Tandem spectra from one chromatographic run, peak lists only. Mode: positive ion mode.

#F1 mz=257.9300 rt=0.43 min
241.176	100
240.098	98
216.976	29
239.226	25
184.146	18
155.950	15
169.975	13
213.177	10
222.191	9
214.887	8
197.877	8
200.152	6
172.109	5
173.116	5
156.989	5
225.121	5
94.938	5
241.796	4
82.106	4
151.173	4
111.983	3
183.206	2

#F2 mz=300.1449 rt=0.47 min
283.093	100
282.142	63
212.022	41
237.044	21
194.072	19
257.983	15
122.961	15
226.929	14
239.174	14
114.015	12
240.829	10
240.037	9
248.223	9
265.230	8
255.247	8
95.028	7
83.031	7
266.140	6
153.069	6
169.097	6
272.113	5
268.216	5
177.173	4
132.154	4
256.047	4
201.216	4
193.183	3
224.114	3
109.132	3
267.008	3
198.004	3
97.038	3
121.116	3
216.072	3
136.938	2

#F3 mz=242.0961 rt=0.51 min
224.210	100
182.057	70
225.239	27
188.112	22
149.995	14
157.131	14
99.132	12
195.832	10
139.067	9
199.158	8
209.118	8
155.175	8
98.005	7
208.168	7
183.205	6
197.194	6
184.047	6
213.096	6
223.209	4
126.097	4
136.938	3
193.082	3

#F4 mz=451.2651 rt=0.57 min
433.442	100
434.325	38
407.188	34
391.000	31
393.212	23
339.923	23
417.344	22
267.137	21
345.206	19
406.477	18
432.529	17
410.144	16
353.052	16
239.190	16
307.987	15
365.977	14
405.375	14
377.105	13
392.070	12
363.279	12
368.882	11
289.215	11
263.308	10
307.005	9
403.223	9
341.146	9
320.290	8
424.127	8
293.252	8
295.283	8
351.028	8
141.020	8
197.790	7
124.924	7
259.782	7
124.101	7

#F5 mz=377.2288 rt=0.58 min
278.851	100
296.864	90
260.862	35
340.824	31
256.894	29
128.954	24
144.063	23
278.943	18
316.817	18
317.684	17
336.191	17

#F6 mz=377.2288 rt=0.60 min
359.037	100
319.039	36
316.994	31
360.108	24
279.002	20
239.253	16
243.087	12
335.293	12
174.904	10
291.941	10
333.104	10
123.010	9
329.245	8
271.146	8
342.049	8
341.251	7
197.140	6
201.114	6
334.141	5
327.222	5
261.144	5
254.081	5
114.070	5
347.191	5
295.207	5
193.059	4
313.106	4
282.106	4
349.185	4
354.902	4
203.035	4
275.248	3
358.085	3
170.028	3
256.927	3
331.395	3

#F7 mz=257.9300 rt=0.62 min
240.203	100
241.079	87
239.193	20
201.018	20
198.127	18
214.939	16
170.091	16
217.146	15
171.203	12
156.085	12
213.236	11
128.051	9
197.017	8
202.115	8
99.125	6
187.165	5
81.109	5
184.015	3
107.146	3
223.178	3
182.024	3
158.128	3
123.979	3
67.034	2
113.020	2
141.067	2
100.130	2

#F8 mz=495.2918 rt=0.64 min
439.212	100
476.736	58
437.158	39
459.369	32
477.448	22
435.278	21
463.226	18
421.266	17
291.156	16
365.067	16
400.278	16
409.965	15
335.095	15
349.187	15
449.276	15
407.157	14
460.254	14
357.257	13
465.097	13
440.176	12
363.432	11
434.502	11
322.224	11
337.383	11
243.094	9
135.044	9
397.139	9
478.253	8
375.151	8
485.754	8
377.227	8
447.016	8
267.294	8
356.337	8
389.371	7
211.759	7

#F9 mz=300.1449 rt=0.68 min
283.044	100
282.136	94
268.216	23
265.190	21
240.131	19
240.886	13
272.290	13
212.123	10
225.182	9
207.991	8
150.995	8
192.999	8
186.190	7
262.930	7
230.286	6
284.057	6
112.102	6
95.038	5
113.037	5
259.021	5
184.160	5
182.092	5
215.016	5
218.049	4
226.202	4
122.062	4
277.055	4
243.094	4
253.096	3
263.959	3
133.096	3
168.203	3
128.115	3
222.136	3
223.954	3
187.199	3

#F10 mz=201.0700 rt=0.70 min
183.044	100
88.123	48
184.164	39
154.999	25
118.967	25
165.147	18
157.162	17
159.031	15
87.034	9
141.147	9
142.010	7
165.892	5
160.168	5
126.957	4

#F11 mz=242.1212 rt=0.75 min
224.182	100
225.209	42
200.094	21
197.231	13
184.036	10
164.187	9
156.918	9
183.157	7
165.047	7
207.153	7
149.096	6
81.049	6
163.180	5
59.044	5
141.919	4
124.087	4
195.986	4
136.090	3
111.080	3
121.849	3
158.102	3
121.016	3
188.161	3
199.173	2

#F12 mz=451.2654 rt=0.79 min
433.348	100
432.735	37
348.759	36
313.216	23
251.106	22
434.399	21
391.057	21
209.189	21
362.992	19
393.128	18
331.143	18
391.992	17
377.141	16
293.249	16
410.138	15
169.078	14
164.883	14
405.388	14
362.013	14
330.068	13
417.141	12
343.372	12
119.051	12
414.754	11
416.287	11
427.857	11
407.139	11
318.388	11
127.056	10
279.076	10
289.122	10
406.472	9
402.187	9
359.227	8
347.338	8
415.422	8

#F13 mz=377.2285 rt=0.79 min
278.851	100
296.863	92
260.862	44
316.818	28
256.892	24
128.953	20
293.110	19
287.780	16
205.030	15
242.190	15
163.065	15
120.979	15
193.821	13
205.047	13
263.076	13
101.853	10

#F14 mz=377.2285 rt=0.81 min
358.965	100
316.977	26
319.018	11
278.893	9
360.004	8
300.215	8
288.902	8
305.863	6
111.035	6
336.247	6
255.292	5
219.037	5
316.113	5
354.734	5
165.169	4
332.959	4
313.931	4
351.171	4
137.100	4
113.122	4
290.223	4
341.152	3
345.252	3
257.176	3
95.018	3
349.158	3
337.243	3
261.082	2
159.014	2
133.025	2
225.158	2
314.911	2
149.138	2
263.231	2
236.130	2
342.240	2

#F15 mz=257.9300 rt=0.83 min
241.206	100
240.182	98
197.170	44
226.089	35
170.204	18
173.187	16
223.193	13
198.203	13
211.058	11
121.005	11
215.032	10
239.108	9
213.031	8
102.073	8
97.047	8
212.261	7
230.148	7
88.084	6
166.036	6
126.062	5
118.092	5
238.183	5
156.070	5
199.030	5
158.142	4
141.058	4
111.137	4
112.006	4
142.172	4
130.106	3
214.002	2
185.096	2

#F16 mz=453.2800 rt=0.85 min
435.201	100
436.235	35
393.065	31
354.953	19
395.229	19
237.976	18
409.262	13
417.194	11
437.354	10
151.169	10
444.865	9
407.381	9
179.114	8
277.320	8
255.144	8
394.007	8
191.100	8
421.309	8
267.189	8
295.360	7
371.257	7
339.414	7
438.114	7
305.100	6
368.149	6
123.016	6
365.366	6
390.170	5
383.836	5
366.257	5
391.146	5
99.129	4
350.175	4
135.104	4
209.247	4
424.266	4

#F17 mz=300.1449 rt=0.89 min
283.079	100
282.158	35
300.147	19
126.911	19
264.147	17
214.908	15
242.047	14
240.018	11
241.111	8
273.102	7
144.100	7
198.947	7
157.105	6
141.927	5
197.089	5
97.971	5
84.086	5
212.002	5
226.151	5
106.034	4
228.124	4
254.256	4
221.919	3
246.302	3
97.103	3
137.099	3
237.239	3
257.982	3
99.123	3
194.166	3
139.842	2
268.215	2

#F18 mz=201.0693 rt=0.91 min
159.860	100
168.940	41
183.113	39
88.111	36
129.961	27
138.921	19
155.037	14
182.094	13
101.103	12
184.113	12
113.890	9
115.116	8
156.101	7
112.015	6
113.144	6
157.994	6

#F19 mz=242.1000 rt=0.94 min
242.096	100
106.065	1
201.069	1

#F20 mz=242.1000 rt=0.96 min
224.106	100
225.151	28
128.120	15
153.986	15
199.091	13
200.222	11
180.088	10
131.158	9
197.158	9
88.091	8
142.075	7
183.930	6
210.094	6
138.078	6
157.089	6
206.189	5
52.964	5
166.076	5
201.057	5
178.112	5
121.027	4
120.156	4
196.130	4
214.049	4
164.145	3
140.938	2
172.219	2
234.247	2
124.115	2
155.152	2

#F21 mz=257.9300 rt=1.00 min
241.277	100
196.986	35
142.104	34
97.090	31
239.105	30
173.184	20
214.266	18
195.107	13
183.174	12
227.960	11
152.031	11
125.121	10
202.205	10
107.943	9
171.859	9
212.260	7
230.079	7
184.187	6
224.250	4
180.052	4
139.094	4

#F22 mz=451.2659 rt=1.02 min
433.048	100
433.883	40
393.123	31
387.983	21
415.158	18
377.216	16
391.037	14
443.248	13
332.023	13
353.231	13
359.303	12
122.921	12
275.064	11
428.412	10
365.993	10
295.137	9
243.981	9
434.681	9
396.833	9
419.324	9
174.982	8
207.142	7
358.204	7
210.857	7
290.990	7
417.281	7
270.021	7
410.194	7
241.197	7
333.136	7
184.074	7
137.049	7
405.466	7
352.115	6
293.201	6
305.196	6

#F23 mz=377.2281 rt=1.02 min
278.852	100
296.863	74
260.862	47
340.830	25
292.872	23
256.890	21
316.818	16
265.232	14
316.894	14
212.226	13
184.237	13
250.045	13
286.837	12
344.031	11
131.123	11

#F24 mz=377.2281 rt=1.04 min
359.021	100
278.929	27
336.108	20
316.976	18
368.178	15
137.083	14
360.101	14
319.217	13
334.940	12
123.048	12
369.322	12
256.972	9
201.043	8
244.813	7
321.142	7
163.179	6
313.881	6
149.062	6
334.046	6
261.118	5
271.168	5
345.097	5
223.064	5
191.192	5
314.938	5
150.901	5
317.999	5
88.092	5
247.194	4
347.111	4
285.106	4
296.910	4
189.164	4
124.999	4
212.205	4
322.119	3

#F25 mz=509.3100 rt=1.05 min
490.946	100
370.871	42
286.035	42
194.246	38
250.084	36
362.403	36
198.155	35
367.398	35
119.978	31

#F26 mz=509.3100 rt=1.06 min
491.482	100
389.357	35
451.500	33
449.216	24
450.121	24
465.057	22
473.395	22
411.171	21
350.301	21
435.215	21
497.585	16
285.196	15
490.858	15
361.448	15
417.480	14
463.172	13
265.260	11
408.694	11
421.359	11
423.005	10
446.003	10
500.955	10
295.244	10
412.144	9
403.297	9
269.105	9
426.208	8
339.138	8
492.200	8
477.437	7
184.088	7
461.361	7
355.199	6
357.269	6
446.914	6
261.262	6

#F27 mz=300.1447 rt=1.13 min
283.057	100
282.180	46
240.305	26
229.064	18
254.205	18
268.119	15
258.180	12
114.074	10
256.227	10
250.030	10
137.017	7
262.851	7
223.178	7
264.310	6
218.245	6
181.103	6
211.080	6
113.106	5
95.113	5
114.977	5
226.248	5
158.180	5
167.170	4
111.072	4
152.909	4
205.228	4
99.092	4
197.006	4
219.172	4
258.945	4
200.089	3
165.123	3
243.157	3
141.093	3
159.122	3
273.090	2

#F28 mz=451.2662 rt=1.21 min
433.138	100
434.047	48
366.042	33
391.129	27
361.255	18
225.266	17
408.185	16
393.226	16
369.086	15
358.742	14
410.303	13
442.306	12
419.337	11
285.254	11
294.887	10
353.991	10
280.165	9
404.279	8
436.847	8
343.174	8
192.118	7
334.209	7
269.096	7
264.040	6
190.958	6
297.143	6
377.089	6
292.039	6
297.877	6
155.155	6
351.189	5
332.812	5
436.056	5
337.286	5
170.125	5
275.015	5

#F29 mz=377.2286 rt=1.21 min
296.864	100
278.851	94
260.862	54
316.819	23
256.893	20
340.829	20
292.877	14
144.062	13
161.904	13
345.182	11
192.048	11
287.337	11
195.244	10

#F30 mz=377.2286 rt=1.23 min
358.976	100
316.955	41
360.119	24
278.908	13
277.150	10
337.044	9
313.302	9
331.165	9
207.141	8
330.347	7
231.182	7
350.047	6
122.976	6
244.297	6
289.004	6
209.210	6
319.219	5
336.130	5
335.270	5
305.075	4
238.223	4
341.294	4
318.003	4
271.104	4
297.210	3
152.155	3
265.313	2
276.229	2
334.115	2

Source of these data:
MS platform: LTQ Velos ETD
Sample: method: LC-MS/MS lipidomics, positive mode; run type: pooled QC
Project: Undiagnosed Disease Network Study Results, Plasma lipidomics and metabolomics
